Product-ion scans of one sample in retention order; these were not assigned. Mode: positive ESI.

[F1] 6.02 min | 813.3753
1. x:126.088, RelativeIntensity:18.7
2. x:130.084, RelativeIntensity:16.8
3. x:131.070, RelativeIntensity:15.2
4. x:155.069, RelativeIntensity:14.1
5. x:156.082, RelativeIntensity:15.8
6. x:167.078, RelativeIntensity:13.8
7. x:168.096, RelativeIntensity:15.3
8. x:180.099, RelativeIntensity:100.0
9. x:181.106, RelativeIntensity:19.4
10. x:195.114, RelativeIntensity:15.3
11. x:206.079, RelativeIntensity:16.2
12. x:247.035, RelativeIntensity:24.9
13. x:247.082, RelativeIntensity:14.3
14. x:257.143, RelativeIntensity:26.7
15. x:259.052, RelativeIntensity:14.6
16. x:285.116, RelativeIntensity:17.6
17. x:288.078, RelativeIntensity:16.5
18. x:293.180, RelativeIntensity:23.2
19. x:297.188, RelativeIntensity:16.7
20. x:301.141, RelativeIntensity:18.8
21. x:305.181, RelativeIntensity:18.1
22. x:307.194, RelativeIntensity:22.8
23. x:343.100, RelativeIntensity:15.0
24. x:407.274, RelativeIntensity:14.3
25. x:454.181, RelativeIntensity:16.2
26. x:458.189, RelativeIntensity:14.3
27. x:469.258, RelativeIntensity:18.1
28. x:503.079, RelativeIntensity:14.4
29. x:508.244, RelativeIntensity:32.6
30. x:509.237, RelativeIntensity:13.7
31. x:522.199, RelativeIntensity:18.8
32. x:561.261, RelativeIntensity:17.7
33. x:575.246, RelativeIntensity:15.6
34. x:593.256, RelativeIntensity:16.8
35. x:596.332, RelativeIntensity:13.8
36. x:813.373, RelativeIntensity:56.0

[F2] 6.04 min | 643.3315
1. x:126.090, RelativeIntensity:21.9
2. x:136.111, RelativeIntensity:14.0
3. x:148.072, RelativeIntensity:17.5
4. x:150.091, RelativeIntensity:18.3
5. x:162.087, RelativeIntensity:17.5
6. x:166.087, RelativeIntensity:29.5
7. x:180.102, RelativeIntensity:100.0
8. x:181.101, RelativeIntensity:14.1
9. x:192.098, RelativeIntensity:17.9
10. x:206.081, RelativeIntensity:28.9
11. x:210.112, RelativeIntensity:30.0
12. x:275.174, RelativeIntensity:24.8
13. x:301.115, RelativeIntensity:16.1
14. x:301.152, RelativeIntensity:18.5
15. x:303.168, RelativeIntensity:85.6
16. x:304.170, RelativeIntensity:20.9
17. x:310.124, RelativeIntensity:23.1
18. x:321.221, RelativeIntensity:18.9
19. x:322.222, RelativeIntensity:15.1
20. x:331.166, RelativeIntensity:14.9
21. x:338.119, RelativeIntensity:14.0
22. x:361.173, RelativeIntensity:16.8
23. x:377.168, RelativeIntensity:16.3
24. x:393.163, RelativeIntensity:14.2
25. x:433.197, RelativeIntensity:22.4
26. x:440.214, RelativeIntensity:15.2
27. x:458.228, RelativeIntensity:15.1
28. x:466.229, RelativeIntensity:14.1
29. x:470.258, RelativeIntensity:17.6
30. x:482.229, RelativeIntensity:28.1
31. x:483.216, RelativeIntensity:19.3
32. x:500.233, RelativeIntensity:37.6
33. x:502.246, RelativeIntensity:23.4
34. x:516.224, RelativeIntensity:14.9
35. x:518.244, RelativeIntensity:27.7
36. x:519.250, RelativeIntensity:14.1

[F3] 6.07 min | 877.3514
1. x:150.092, RelativeIntensity:10.4
2. x:155.071, RelativeIntensity:6.5
3. x:168.101, RelativeIntensity:7.0
4. x:180.103, RelativeIntensity:21.1
5. x:275.176, RelativeIntensity:37.9
6. x:276.182, RelativeIntensity:7.1
7. x:293.186, RelativeIntensity:9.9
8. x:301.155, RelativeIntensity:13.1
9. x:302.154, RelativeIntensity:12.8
10. x:327.171, RelativeIntensity:10.1
11. x:348.206, RelativeIntensity:10.4
12. x:366.221, RelativeIntensity:7.3
13. x:392.194, RelativeIntensity:8.0
14. x:456.167, RelativeIntensity:11.8
15. x:465.208, RelativeIntensity:8.3
16. x:466.234, RelativeIntensity:6.8
17. x:468.249, RelativeIntensity:11.5
18. x:469.250, RelativeIntensity:12.3
19. x:556.239, RelativeIntensity:6.5
20. x:557.225, RelativeIntensity:6.5
21. x:559.289, RelativeIntensity:8.9
22. x:575.290, RelativeIntensity:6.8
23. x:585.172, RelativeIntensity:17.6
24. x:593.337, RelativeIntensity:17.8
25. x:594.343, RelativeIntensity:14.9
26. x:595.350, RelativeIntensity:10.9
27. x:684.377, RelativeIntensity:28.8
28. x:685.390, RelativeIntensity:7.4
29. x:686.394, RelativeIntensity:6.9
30. x:700.365, RelativeIntensity:9.2
31. x:748.333, RelativeIntensity:30.7
32. x:749.346, RelativeIntensity:15.1
33. x:752.235, RelativeIntensity:6.8
34. x:753.275, RelativeIntensity:6.5
35. x:875.344, RelativeIntensity:7.4
36. x:877.352, RelativeIntensity:100.0

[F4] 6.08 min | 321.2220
1. x:108.082, RelativeIntensity:6.6
2. x:119.087, RelativeIntensity:5.2
3. x:120.084, RelativeIntensity:2.3
4. x:121.091, RelativeIntensity:4.9
5. x:122.097, RelativeIntensity:3.8
6. x:123.106, RelativeIntensity:2.8
7. x:124.115, RelativeIntensity:2.6
8. x:126.094, RelativeIntensity:5.1
9. x:133.103, RelativeIntensity:2.6
10. x:134.099, RelativeIntensity:2.5
11. x:136.114, RelativeIntensity:99.6
12. x:137.117, RelativeIntensity:9.9
13. x:150.095, RelativeIntensity:2.4
14. x:150.129, RelativeIntensity:5.0
15. x:161.101, RelativeIntensity:2.2
16. x:167.095, RelativeIntensity:3.0
17. x:168.102, RelativeIntensity:2.9
18. x:178.125, RelativeIntensity:15.9
19. x:179.108, RelativeIntensity:2.1
20. x:194.119, RelativeIntensity:4.3
21. x:196.135, RelativeIntensity:100.0
22. x:197.138, RelativeIntensity:12.1
23. x:198.142, RelativeIntensity:2.1
24. x:261.199, RelativeIntensity:15.8

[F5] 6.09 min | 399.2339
1. x:107.051, RelativeIntensity:24.1
2. x:108.083, RelativeIntensity:18.9
3. x:126.092, RelativeIntensity:2.8
4. x:150.093, RelativeIntensity:16.0
5. x:151.097, RelativeIntensity:2.0
6. x:166.088, RelativeIntensity:4.3
7. x:168.104, RelativeIntensity:100.0
8. x:169.107, RelativeIntensity:9.7
9. x:214.126, RelativeIntensity:3.2
10. x:233.168, RelativeIntensity:3.9
11. x:274.147, RelativeIntensity:16.4
12. x:275.179, RelativeIntensity:10.3
13. x:293.189, RelativeIntensity:11.4

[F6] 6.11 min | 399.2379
1. x:107.052, RelativeIntensity:29.3
2. x:108.054, RelativeIntensity:3.1
3. x:108.084, RelativeIntensity:24.9
4. x:109.088, RelativeIntensity:2.1
5. x:126.094, RelativeIntensity:3.7
6. x:150.094, RelativeIntensity:19.0
7. x:166.089, RelativeIntensity:3.8
8. x:168.106, RelativeIntensity:100.0
9. x:169.108, RelativeIntensity:9.4
10. x:180.106, RelativeIntensity:2.2
11. x:214.127, RelativeIntensity:3.6
12. x:233.169, RelativeIntensity:5.2
13. x:274.149, RelativeIntensity:12.1
14. x:275.182, RelativeIntensity:7.8
15. x:293.193, RelativeIntensity:10.1
16. x:294.194, RelativeIntensity:2.3

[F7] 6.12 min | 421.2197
1. x:75.991, RelativeIntensity:8.7
2. x:108.083, RelativeIntensity:15.8
3. x:133.106, RelativeIntensity:11.1
4. x:137.060, RelativeIntensity:16.5
5. x:143.085, RelativeIntensity:9.8
6. x:150.092, RelativeIntensity:13.8
7. x:159.118, RelativeIntensity:9.6
8. x:161.136, RelativeIntensity:9.2
9. x:163.114, RelativeIntensity:9.3
10. x:166.092, RelativeIntensity:10.6
11. x:168.104, RelativeIntensity:9.0
12. x:178.044, RelativeIntensity:8.9
13. x:180.105, RelativeIntensity:32.7
14. x:183.124, RelativeIntensity:8.6
15. x:185.135, RelativeIntensity:9.2
16. x:191.115, RelativeIntensity:9.0
17. x:207.125, RelativeIntensity:12.4
18. x:223.121, RelativeIntensity:11.7
19. x:229.137, RelativeIntensity:8.4
20. x:234.118, RelativeIntensity:9.9
21. x:235.127, RelativeIntensity:10.4
22. x:242.079, RelativeIntensity:9.6
23. x:245.159, RelativeIntensity:15.3
24. x:253.138, RelativeIntensity:8.5
25. x:258.065, RelativeIntensity:8.3
26. x:263.085, RelativeIntensity:10.6
27. x:265.101, RelativeIntensity:12.3
28. x:265.130, RelativeIntensity:10.1
29. x:285.087, RelativeIntensity:8.5
30. x:293.076, RelativeIntensity:8.9
31. x:295.152, RelativeIntensity:45.5
32. x:296.144, RelativeIntensity:9.9
33. x:297.149, RelativeIntensity:8.5
34. x:345.185, RelativeIntensity:12.7
35. x:387.259, RelativeIntensity:12.2
36. x:421.219, RelativeIntensity:100.0

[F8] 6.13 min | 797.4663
1. x:102.068, RelativeIntensity:4.7
2. x:108.083, RelativeIntensity:6.8
3. x:110.075, RelativeIntensity:5.9
4. x:120.084, RelativeIntensity:10.0
5. x:126.090, RelativeIntensity:4.8
6. x:129.104, RelativeIntensity:4.6
7. x:133.090, RelativeIntensity:7.1
8. x:150.092, RelativeIntensity:4.5
9. x:166.055, RelativeIntensity:5.1
10. x:166.093, RelativeIntensity:5.4
11. x:168.105, RelativeIntensity:45.1
12. x:169.110, RelativeIntensity:5.5
13. x:177.117, RelativeIntensity:7.2
14. x:180.106, RelativeIntensity:28.0
15. x:233.146, RelativeIntensity:5.2
16. x:249.052, RelativeIntensity:4.5
17. x:272.116, RelativeIntensity:5.8
18. x:274.149, RelativeIntensity:21.1
19. x:275.185, RelativeIntensity:16.2
20. x:276.191, RelativeIntensity:6.4
21. x:293.192, RelativeIntensity:100.0
22. x:293.240, RelativeIntensity:8.8
23. x:294.197, RelativeIntensity:26.0
24. x:295.150, RelativeIntensity:4.8
25. x:295.195, RelativeIntensity:6.3
26. x:305.189, RelativeIntensity:5.9
27. x:314.138, RelativeIntensity:5.7
28. x:399.236, RelativeIntensity:72.8
29. x:400.238, RelativeIntensity:23.2
30. x:401.238, RelativeIntensity:8.3
31. x:421.218, RelativeIntensity:6.8
32. x:430.342, RelativeIntensity:12.5
33. x:488.271, RelativeIntensity:5.2
34. x:490.363, RelativeIntensity:16.3
35. x:491.366, RelativeIntensity:13.1
36. x:493.187, RelativeIntensity:4.9

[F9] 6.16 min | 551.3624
1. x:122.097, RelativeIntensity:2.5
2. x:126.092, RelativeIntensity:3.7
3. x:136.112, RelativeIntensity:2.2
4. x:166.087, RelativeIntensity:2.9
5. x:180.102, RelativeIntensity:4.0
6. x:299.176, RelativeIntensity:10.0
7. x:300.184, RelativeIntensity:24.9
8. x:301.193, RelativeIntensity:85.9
9. x:302.195, RelativeIntensity:14.5
10. x:303.194, RelativeIntensity:2.2
11. x:424.259, RelativeIntensity:2.3
12. x:425.267, RelativeIntensity:4.1
13. x:426.277, RelativeIntensity:100.0
14. x:427.281, RelativeIntensity:32.8
15. x:428.282, RelativeIntensity:6.2
16. x:549.347, RelativeIntensity:4.1
17. x:551.362, RelativeIntensity:53.1

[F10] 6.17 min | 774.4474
1. x:110.073, RelativeIntensity:8.0
2. x:129.110, RelativeIntensity:7.4
3. x:139.094, RelativeIntensity:7.8
4. x:155.067, RelativeIntensity:7.2
5. x:168.105, RelativeIntensity:10.8
6. x:169.098, RelativeIntensity:7.3
7. x:180.102, RelativeIntensity:76.6
8. x:181.105, RelativeIntensity:18.3
9. x:230.096, RelativeIntensity:7.0
10. x:243.120, RelativeIntensity:8.4
11. x:275.141, RelativeIntensity:7.0
12. x:286.145, RelativeIntensity:18.7
13. x:293.188, RelativeIntensity:13.3
14. x:299.137, RelativeIntensity:8.6
15. x:301.157, RelativeIntensity:7.2
16. x:303.168, RelativeIntensity:11.1
17. x:305.188, RelativeIntensity:11.1
18. x:337.128, RelativeIntensity:7.3
19. x:343.170, RelativeIntensity:11.1
20. x:345.178, RelativeIntensity:15.4
21. x:357.181, RelativeIntensity:54.4
22. x:358.185, RelativeIntensity:16.2
23. x:367.202, RelativeIntensity:8.0
24. x:399.217, RelativeIntensity:8.2
25. x:467.221, RelativeIntensity:12.2
26. x:470.266, RelativeIntensity:12.9
27. x:471.269, RelativeIntensity:12.7
28. x:482.265, RelativeIntensity:24.9
29. x:483.268, RelativeIntensity:7.8
30. x:484.263, RelativeIntensity:8.9
31. x:595.356, RelativeIntensity:7.9
32. x:649.362, RelativeIntensity:49.5
33. x:650.265, RelativeIntensity:8.4
34. x:650.363, RelativeIntensity:34.0
35. x:746.423, RelativeIntensity:9.5
36. x:774.448, RelativeIntensity:100.0

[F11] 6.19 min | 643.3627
1. x:102.072, RelativeIntensity:29.9
2. x:124.085, RelativeIntensity:18.9
3. x:126.096, RelativeIntensity:16.4
4. x:133.091, RelativeIntensity:68.6
5. x:144.082, RelativeIntensity:22.9
6. x:146.099, RelativeIntensity:18.4
7. x:148.083, RelativeIntensity:13.2
8. x:150.098, RelativeIntensity:29.9
9. x:166.094, RelativeIntensity:16.1
10. x:168.109, RelativeIntensity:33.1
11. x:177.119, RelativeIntensity:40.8
12. x:180.110, RelativeIntensity:100.0
13. x:181.110, RelativeIntensity:14.3
14. x:194.130, RelativeIntensity:15.2
15. x:210.117, RelativeIntensity:20.7
16. x:273.138, RelativeIntensity:12.1
17. x:273.172, RelativeIntensity:13.0
18. x:275.187, RelativeIntensity:23.1
19. x:291.185, RelativeIntensity:52.6
20. x:292.188, RelativeIntensity:19.0
21. x:293.197, RelativeIntensity:27.6
22. x:303.183, RelativeIntensity:50.0
23. x:304.188, RelativeIntensity:25.1
24. x:305.165, RelativeIntensity:20.1
25. x:305.198, RelativeIntensity:15.2
26. x:306.130, RelativeIntensity:14.6
27. x:307.136, RelativeIntensity:13.3
28. x:375.172, RelativeIntensity:15.2
29. x:432.233, RelativeIntensity:21.5
30. x:433.224, RelativeIntensity:19.0
31. x:470.260, RelativeIntensity:14.6
32. x:500.263, RelativeIntensity:44.2
33. x:501.265, RelativeIntensity:26.3
34. x:502.280, RelativeIntensity:12.3
35. x:518.267, RelativeIntensity:27.3
36. x:643.355, RelativeIntensity:41.9

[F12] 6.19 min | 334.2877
1. x:91.059, RelativeIntensity:23.1
2. x:92.064, RelativeIntensity:4.4
3. x:102.889, RelativeIntensity:2.7
4. x:108.090, RelativeIntensity:3.1
5. x:119.093, RelativeIntensity:2.8
6. x:121.099, RelativeIntensity:3.0
7. x:122.064, RelativeIntensity:2.8
8. x:124.079, RelativeIntensity:3.1
9. x:133.071, RelativeIntensity:2.7
10. x:136.079, RelativeIntensity:3.1
11. x:148.089, RelativeIntensity:3.1
12. x:149.070, RelativeIntensity:3.3
13. x:159.050, RelativeIntensity:4.4
14. x:161.111, RelativeIntensity:3.3
15. x:166.095, RelativeIntensity:3.8
16. x:168.122, RelativeIntensity:2.7
17. x:169.112, RelativeIntensity:2.8
18. x:173.104, RelativeIntensity:3.5
19. x:174.105, RelativeIntensity:3.3
20. x:177.059, RelativeIntensity:3.3
21. x:179.086, RelativeIntensity:4.0
22. x:180.111, RelativeIntensity:2.6
23. x:181.104, RelativeIntensity:2.7
24. x:189.063, RelativeIntensity:5.8
25. x:203.079, RelativeIntensity:3.4
26. x:206.108, RelativeIntensity:2.6
27. x:217.093, RelativeIntensity:5.1
28. x:218.098, RelativeIntensity:3.8
29. x:225.102, RelativeIntensity:2.8
30. x:229.120, RelativeIntensity:3.0
31. x:242.222, RelativeIntensity:100.0
32. x:243.114, RelativeIntensity:4.1
33. x:243.226, RelativeIntensity:12.4
34. x:257.132, RelativeIntensity:3.3
35. x:270.909, RelativeIntensity:2.7
36. x:334.288, RelativeIntensity:85.9

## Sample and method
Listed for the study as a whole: Homo sapiens, Rattus norvegicus
Mass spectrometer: maXis
Preparation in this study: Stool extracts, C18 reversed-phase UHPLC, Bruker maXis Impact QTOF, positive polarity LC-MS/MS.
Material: stool
Method: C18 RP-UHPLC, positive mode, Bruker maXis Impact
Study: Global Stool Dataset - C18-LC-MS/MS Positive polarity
